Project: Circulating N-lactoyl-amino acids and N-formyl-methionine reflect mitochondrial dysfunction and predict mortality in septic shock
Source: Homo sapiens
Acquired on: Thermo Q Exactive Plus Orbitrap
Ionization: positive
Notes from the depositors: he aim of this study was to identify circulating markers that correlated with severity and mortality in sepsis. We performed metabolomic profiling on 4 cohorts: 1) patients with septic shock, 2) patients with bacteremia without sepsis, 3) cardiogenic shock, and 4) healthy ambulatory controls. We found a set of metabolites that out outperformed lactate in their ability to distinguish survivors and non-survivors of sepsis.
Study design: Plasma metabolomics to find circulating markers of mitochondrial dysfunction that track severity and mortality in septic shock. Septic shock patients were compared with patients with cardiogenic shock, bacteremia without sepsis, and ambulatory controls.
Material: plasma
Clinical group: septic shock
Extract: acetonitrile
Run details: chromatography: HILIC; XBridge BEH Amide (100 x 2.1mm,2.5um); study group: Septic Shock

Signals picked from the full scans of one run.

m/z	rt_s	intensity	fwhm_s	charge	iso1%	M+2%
364.225	247	3.7e5	5	-	-	-
190.086	247	3.5e5	7	-	-	-
222.080	247	3.3e5	5	-	-	-
367.063	247	3.3e5	7	-	-	-
275.124	247	2.9e5	5	-	-	-
386.238	247	2.5e5	6	-	-	-
207.113	247	2.4e5	5	-	-	-
121.078	247	2.4e5	6	-	-	-
169.049	247	2.4e5	7	-	-	-
282.133	247	2.2e5	6	-	-	-
77.038	247	2.1e5	7	-	-	-
380.108	247	2.0e5	6	-	-	-
184.060	247	1.9e5	5	-	-	-
383.133	247	1.7e5	5	-	-	-
93.070	247	1.7e5	7	-	-	-
207.101	247	1.6e5	7	-	-	-
257.114	247	1.4e5	5	-	-	-
119.069	247	1.4e5	7	-	-	-
296.077	247	1.3e5	5	-	-	-
282.027	247	1.2e5	8	-	-	-
307.115	247	1.1e5	11	-	-	-
176.092	247	1.0e5	8	-	-	-
183.102	247	1.0e5	8	-	-	-
240.123	247	9.8e4	8	-	-	-
213.087	247	9.4e4	7	-	-	-
107.049	248	1.9e6	6	1	7	-
182.079	248	1.8e6	5	-	-	-
313.085	248	1.6e6	6	1	18	-
489.198	248	1.5e6	5	1	26	-
485.203	248	1.3e6	5	1	28	-
290.135	248	8.1e5	6	-	-	-
94.065	248	7.9e5	7	-	-	-
129.066	248	7.1e5	6	-	-	-
136.076	248	7.0e5	7	-	-	-
231.074	248	6.5e5	9	1	13	-
142.086	248	6.5e5	5	-	-	-
84.044	248	6.5e5	6	-	-	-
393.042	248	6.1e5	5	-	-	-
206.045	248	5.3e5	6	-	-	-
87.063	248	5.2e5	5	-	-	-
330.166	248	4.3e5	5	-	-	-
264.087	248	4.2e5	3	-	-	-
85.028	248	4.0e5	7	-	-	-
335.067	248	3.7e5	5	-	-	-
371.124	248	3.3e5	6	-	-	-
210.050	248	3.2e5	12	-	-	-
406.207	248	2.8e5	6	-	-	-
152.071	248	2.8e5	6	-	-	-
234.167	248	2.7e5	6	-	-	-
188.034	248	2.7e5	6	-	-	-
152.107	248	2.5e5	9	-	-	-
147.076	248	2.5e5	7	-	-	-
183.076	248	2.1e5	7	-	-	-
794.468	248	2.1e5	5	-	-	-
394.172	248	1.9e5	3	-	-	-
513.299	248	1.9e5	6	-	-	-
163.086	248	1.5e5	6	-	-	-
236.171	248	1.3e5	6	-	-	-
399.326	248	1.3e5	6	-	-	-
508.135	248	1.2e5	5	-	-	-
402.187	248	1.2e5	6	-	-	-
87.055	248	1.0e5	8	-	-	-
174.055	248	1.0e5	6	-	-	-
288.108	248	1.0e5	6	-	-	-
423.124	248	9.9e4	8	-	-	-
148.076	248	9.7e4	6	-	-	-
264.098	248	9.4e4	11	-	-	-
296.149	249	7.9e5	6	-	-	-
646.416	249	7.5e5	7	1	38	-
241.128	249	4.6e5	8	-	-	-
326.171	249	4.0e5	6	-	-	-
228.027	249	2.2e5	10	-	-	-
651.371	249	2.1e5	6	-	-	-
325.077	249	1.7e5	3	-	-	-
135.003	249	1.3e5	12	-	-	-
253.056	249	1.1e5	7	-	-	-
555.241	249	9.3e4	7	-	-	-
154.061	251	9.7e5	5	-	-	-
495.241	251	5.1e5	6	-	-	-
300.180	251	3.4e5	8	-	-	-
511.215	251	1.8e5	5	-	-	-
430.126	251	1.8e5	6	-	-	-
414.095	251	1.6e5	8	-	-	-
354.177	251	1.6e5	5	-	-	-
664.369	251	1.4e5	6	-	-	-
479.166	251	1.4e5	7	-	-	-
180.102	251	1.1e5	18	-	-	-
256.118	252	1.5e6	6	1	11	-
309.142	252	1.3e6	6	1	17	10
549.190	252	1.1e6	6	1	34	-
138.055	252	8.8e5	5	-	-	-
336.069	252	8.5e5	5	-	-	-
451.215	252	8.4e5	5	1	28	-
412.208	252	6.8e5	6	1	22	-
326.146	252	6.2e5	7	1	14	-
219.098	252	5.2e5	7	-	-	-
420.172	252	4.2e5	6	-	-	-
173.092	252	4.1e5	8	-	-	-
429.233	252	2.7e5	4	-	-	-
120.044	252	2.6e5	9	-	-	-
467.189	252	2.6e5	5	-	-	-
153.066	252	2.3e5	9	-	-	-
325.116	252	1.8e5	6	-	-	-
182.102	252	1.5e5	5	-	-	-
159.076	252	1.4e5	6	-	-	-
118.086	253	1.9e6	12	-	-	-
268.090	253	1.3e6	6	-	-	-
187.058	253	1.2e6	5	-	-	-
385.207	253	8.5e5	5	-	-	-
319.172	253	6.0e5	5	-	-	-
423.163	253	5.2e5	5	-	-	-
284.064	253	4.3e5	5	-	-	-
217.118	253	3.1e5	5	-	-	-
304.212	253	2.8e5	8	-	-	-
238.119	253	2.6e5	5	-	-	-
445.182	253	2.5e5	4	-	-	-
247.106	253	2.5e5	6	-	-	-
261.095	253	2.5e5	7	-	-	-
589.302	253	2.2e5	7	1	42	-
372.223	253	1.7e5	5	-	-	-
223.021	253	1.6e5	5	-	-	-
85.076	253	1.6e5	7	-	-	-
219.123	253	1.2e5	5	-	-	-
451.136	253	1.2e5	9	-	-	-
378.139	253	1.1e5	5	-	-	-
89.060	253	1.1e5	14	-	-	-
341.180	254	1.6e6	5	1	14	-
188.092	254	5.9e5	5	-	-	-
176.066	254	4.9e5	6	-	-	-
379.136	254	4.9e5	5	-	-	-
399.234	254	2.5e5	4	-	-	-
173.129	254	2.3e5	8	-	-	-
144.982	254	2.1e5	34	-	-	-
248.043	254	2.1e5	11	-	-	-
170.081	254	1.9e5	4	-	-	-
87.094	254	1.9e5	6	-	-	-
383.095	254	1.7e5	5	-	-	-
502.117	254	1.0e5	9	-	-	-
80.948	254	1.0e5	10	-	-	-
208.118	254	1.0e5	6	-	-	-
257.074	255	1.1e6	6	-	-	-
273.048	255	3.9e5	5	-	-	-
335.110	255	2.9e5	5	-	-	-
237.087	255	2.1e5	5	-	-	-
190.107	255	2.0e5	13	-	-	-
216.084	255	1.5e5	5	-	-	-
154.084	256	1.2e6	7	1	9	-
137.069	256	5.4e5	6	-	-	-
184.064	256	3.1e5	6	-	-	-
283.033	256	2.9e5	4	-	-	-
90.055	256	2.6e5	7	-	-	-
355.207	256	2.5e5	6	-	-	-
286.115	256	2.1e5	9	-	-	-
132.119	256	1.8e5	12	-	-	-
103.050	256	1.1e5	8	-	-	-
403.190	256	1.0e5	12	-	-	-
118.086	258	1.7e6	9	-	-	-
353.220	258	1.4e6	7	2	41	-
121.028	258	1.4e6	4	-	-	-
141.102	258	9.5e5	6	-	-	-
190.155	258	6.6e5	6	-	-	-
705.432	258	5.8e5	6	1	41	-
607.195	258	4.9e5	6	1	36	-
640.369	258	4.9e5	6	1	38	-
530.109	258	4.8e5	5	-	-	-
525.154	258	3.9e5	6	-	-	-
132.066	258	2.7e5	7	-	-	-
427.208	258	2.6e5	7	-	-	-
150.091	258	2.4e5	9	-	-	-
508.127	258	2.2e5	5	-	-	-
289.041	258	2.0e5	8	-	-	-
306.137	258	1.9e5	6	-	-	-
599.168	258	1.9e5	6	-	-	-
97.076	258	1.9e5	11	-	-	-
425.141	258	1.7e5	6	-	-	-
70.065	258	1.3e5	13	-	-	-
352.162	258	1.1e5	6	-	-	-
582.126	259	1.8e6	6	1	17	8
245.077	259	1.6e6	6	1	10	-
598.088	259	1.1e6	6	1	21	-
412.046	259	9.9e5	6	-	-	-
311.181	259	9.7e5	4	-	-	-
432.143	259	9.6e5	6	1	16	-
298.186	259	8.9e5	5	-	-	-
318.118	259	7.5e5	5	-	-	-
291.084	259	5.7e5	4	-	-	-
580.185	259	5.4e5	6	1	26	-
209.056	259	5.3e5	6	-	-	-
230.139	259	4.9e5	6	-	-	-
604.108	259	4.8e5	6	-	-	-
235.118	259	4.4e5	6	-	-	-
384.223	259	3.9e5	5	-	-	-
488.169	259	3.8e5	4	-	-	-
144.102	259	3.7e5	7	-	-	-
618.385	259	3.6e5	6	-	-	-
178.032	259	2.6e5	7	-	-	-
150.037	259	2.4e5	8	-	-	-
559.265	259	2.4e5	6	-	-	-
158.129	259	2.3e5	9	-	-	-
295.126	259	2.1e5	6	-	-	-
155.045	259	2.0e5	6	-	-	-
200.092	259	2.0e5	11	-	-	-
369.129	259	1.6e5	5	-	-	-
179.045	259	1.6e5	5	-	-	-
419.148	259	1.4e5	11	-	-	-
108.044	259	1.3e5	5	-	-	-
286.061	259	1.3e5	7	-	-	-
254.107	259	1.2e5	14	-	-	-
174.124	259	1.1e5	8	-	-	-
205.061	259	9.5e4	14	-	-	-
416.166	259	9.5e4	7	-	-	-
242.068	260	1.8e6	6	2	20	-
396.043	260	1.3e6	6	1	13	7
374.091	260	7.5e5	5	-	-	-
186.112	260	6.1e5	5	-	-	-
203.116	260	5.1e5	8	-	-	-
220.129	260	5.0e5	9	-	-	-
427.611	260	4.6e5	5	-	-	-
207.123	260	3.8e5	5	-	-	-
263.139	260	3.7e5	6	-	-	-
224.100	260	3.6e5	9	-	-	-
344.137	260	2.6e5	7	-	-	-
436.254	260	2.1e5	11	1	24	-
126.012	260	2.1e5	7	-	-	-
324.058	260	2.1e5	5	-	-	-
125.004	260	2.0e5	6	-	-	-
133.086	260	1.6e5	6	-	-	-
71.060	260	1.5e5	11	-	-	-
418.054	260	1.1e5	5	-	-	-
162.113	260	1.1e5	21	-	-	-
368.048	260	1.1e5	5	-	-	-
479.203	260	9.9e4	6	-	-	-
174.113	260	9.8e4	11	-	-	-
220.118	261	1.6e6	5	1	9	-
336.105	261	9.4e5	5	-	-	-
199.001	261	9.4e5	52	-	-	-
413.192	261	7.0e5	6	1	19	-
242.100	261	5.6e5	5	-	-	-
138.091	261	5.6e5	5	-	-	-
546.254	261	5.3e5	6	1	30	-
445.218	261	4.3e5	6	1	24	-
519.088	261	4.0e5	8	1	34	-
551.210	261	2.6e5	7	-	-	-
352.079	261	2.5e5	4	-	-	-
430.126	261	2.2e5	6	-	-	-
253.109	261	1.8e5	14	-	-	-
374.035	261	1.6e5	9	-	-	-
543.280	261	1.3e5	7	-	-	-
596.190	261	1.2e5	10	-	-	-
298.165	261	1.1e5	5	-	-	-
210.021	261	1.0e5	5	-	-	-
448.113	261	9.0e4	26	-	-	-
226.128	262	1.9e6	5	-	-	-
124.076	262	1.5e6	13	-	-	-
254.160	262	1.1e6	5	-	-	-
163.096	262	9.4e5	5	-	-	-
632.400	262	5.9e5	6	1	36	-
191.091	262	5.4e5	6	-	-	-
267.155	262	4.6e5	4	-	-	-
615.374	262	4.5e5	5	1	40	-
247.106	262	4.1e5	7	-	-	-
637.355	262	3.8e5	7	1	50	-
403.320	262	3.7e5	6	1	23	-
103.039	262	2.7e5	13	-	-	-
385.310	262	2.5e5	7	-	-	-
202.129	262	2.5e5	6	-	-	-
601.146	262	2.1e5	7	-	-	-
597.363	262	2.0e5	5	-	-	-
313.116	262	1.7e5	5	-	-	-
87.044	262	1.6e5	6	-	-	-
127.075	262	1.1e5	8	-	-	-
305.087	264	1.3e6	6	1	10	-
327.069	264	1.0e6	6	-	-	-
182.081	264	4.8e5	6	-	-	-
129.055	264	3.9e5	5	-	-	-
279.134	264	2.5e5	7	-	-	-
269.149	264	2.3e5	6	-	-	-
375.139	264	1.9e5	4	-	-	-
159.113	264	1.5e5	9	-	-	-
165.014	264	1.4e5	7	-	-	-
350.082	264	1.1e5	7	-	-	-
135.044	264	1.0e5	6	-	-	-
416.110	265	1.7e6	8	1	19	29
100.076	265	1.1e6	6	-	-	-
340.196	265	6.4e5	6	-	-	-
284.064	265	5.9e5	8	-	-	-
172.083	265	5.2e5	6	-	-	-
277.089	265	5.0e5	8	-	-	-
160.097	265	4.8e5	6	-	-	-
489.208	265	2.9e5	5	-	-	-
436.181	265	2.8e5	5	-	-	-
746.468	265	2.0e5	7	-	-	-
240.084	265	1.7e5	6	-	-	-
288.054	265	1.6e5	12	-	-	-
274.165	265	1.5e5	14	-	-	-
140.037	265	1.4e5	5	-	-	-
96.044	265	9.6e4	19	-	-	-
430.066	266	1.0e6	6	1	19	31
132.106	266	5.4e5	6	-	-	-
134.106	266	4.8e5	6	-	-	-
176.066	266	4.5e5	6	-	-	-
197.078	266	4.5e5	6	-	-	-
133.099	266	3.9e5	6	-	-	-
194.065	266	3.6e5	6	-	-	-
438.092	266	3.5e5	10	1	33	42
348.238	266	2.7e5	7	-	-	-
337.176	266	2.1e5	7	-	-	-
254.084	266	2.0e5	8	-	-	-
466.137	266	2.0e5	5	-	-	-
446.040	266	1.8e5	5	-	-	-
210.039	266	1.3e5	5	-	-	-
141.066	266	1.2e5	8	-	-	-
176.092	266	1.2e5	20	-	-	-
216.098	266	1.2e5	7	-	-	-
222.068	266	1.1e5	8	-	-	-
130.086	267	1.1e6	7	1	9	16
521.195	267	7.8e5	7	1	25	-
221.092	267	7.6e5	7	-	-	-
140.071	267	7.5e5	5	-	-	-
188.128	267	7.3e5	11	-	-	-
156.065	267	5.2e5	5	-	-	-
215.103	267	5.1e5	5	-	-	-
180.063	267	4.3e5	5	-	-	-
275.124	267	4.1e5	6	-	-	-
171.113	267	3.0e5	8	-	-	-
98.060	267	2.9e5	6	-	-	-
210.087	267	2.7e5	6	-	-	-
237.019	267	2.6e5	5	-	-	-
174.076	267	2.4e5	5	-	-	-
507.147	267	2.2e5	10	-	-	-
666.354	267	1.9e5	8	1	33	-
203.081	267	1.7e5	7	-	-	-
297.106	267	1.7e5	5	-	-	-
571.136	267	1.5e5	7	-	-	-
159.149	267	1.5e5	8	-	-	-
277.116	267	1.4e5	6	-	-	-
475.111	267	1.3e5	8	-	-	-
362.144	267	1.2e5	10	-	-	-
217.068	267	1.1e5	5	-	-	-
115.075	267	1.1e5	5	-	-	-
465.119	267	1.1e5	10	-	-	-
549.153	267	1.1e5	7	-	-	-
86.060	268	1.6e6	5	-	-	-
148.097	268	7.3e5	6	-	-	-
622.328	268	6.5e5	8	1	31	-
353.192	268	3.6e5	8	-	-	-
194.079	268	2.2e5	7	-	-	-
324.080	268	1.9e5	6	-	-	-
157.072	268	1.4e5	6	-	-	-
425.085	268	1.1e5	10	-	-	-
204.087	270	1.6e6	8	1	9	-
88.076	270	1.1e6	8	1	5	-
162.076	270	1.0e6	6	-	-	-
222.097	270	7.9e5	11	1	9	-
186.076	270	6.1e5	10	1	12	-
84.081	270	4.9e5	8	-	-	-
138.055	270	4.8e5	8	-	-	-
199.058	270	4.1e5	6	-	-	-
206.040	270	4.0e5	5	-	-	-
120.066	270	2.3e5	5	-	-	-
339.069	270	2.1e5	7	-	-	-
346.222	270	1.9e5	6	-	-	-
257.186	270	1.7e5	6	-	-	-
317.087	270	1.7e5	5	-	-	-
341.048	270	1.5e5	5	-	-	-
151.084	270	1.3e5	5	-	-	-
241.118	270	1.1e5	12	-	-	-
470.095	270	9.1e4	7	-	-	-
578.302	271	1.8e6	7	1	25	6
277.176	271	1.5e6	5	-	-	-
184.058	271	1.3e6	5	-	-	-
260.053	271	1.0e6	8	1	11	-
175.058	271	8.5e5	7	-	-	-
230.139	271	7.7e5	6	-	-	-
152.071	271	6.5e5	10	-	-	-
165.076	271	4.9e5	5	-	-	-
182.102	271	4.6e5	5	-	-	-
306.002	271	4.3e5	5	-	-	-
200.997	271	3.7e5	52	-	-	-
335.112	271	3.4e5	5	-	-	-
284.020	271	3.0e5	6	-	-	-
538.149	271	2.7e5	8	1	29	-
104.992	271	2.5e5	25	-	-	-
126.055	271	2.1e5	11	-	-	-
592.369	271	2.1e5	6	-	-	-
465.169	271	2.1e5	5	-	-	-
87.057	271	1.9e5	5	-	-	-
159.065	271	1.8e5	6	-	-	-
87.044	271	1.8e5	6	-	-	-
279.031	271	1.8e5	6	-	-	-
492.143	271	1.6e5	8	-	-	-
497.092	271	1.6e5	7	-	-	-
216.033	271	1.6e5	7	-	-	-
321.078	271	1.5e5	5	-	-	-
334.114	271	1.4e5	5	-	-	-
198.087	271	1.2e5	5	-	-	-
119.070	271	1.1e5	5	-	-	-
583.257	271	1.1e5	5	-	-	-
245.113	271	9.5e4	8	-	-	-
321.976	271	9.2e4	5	-	-	-
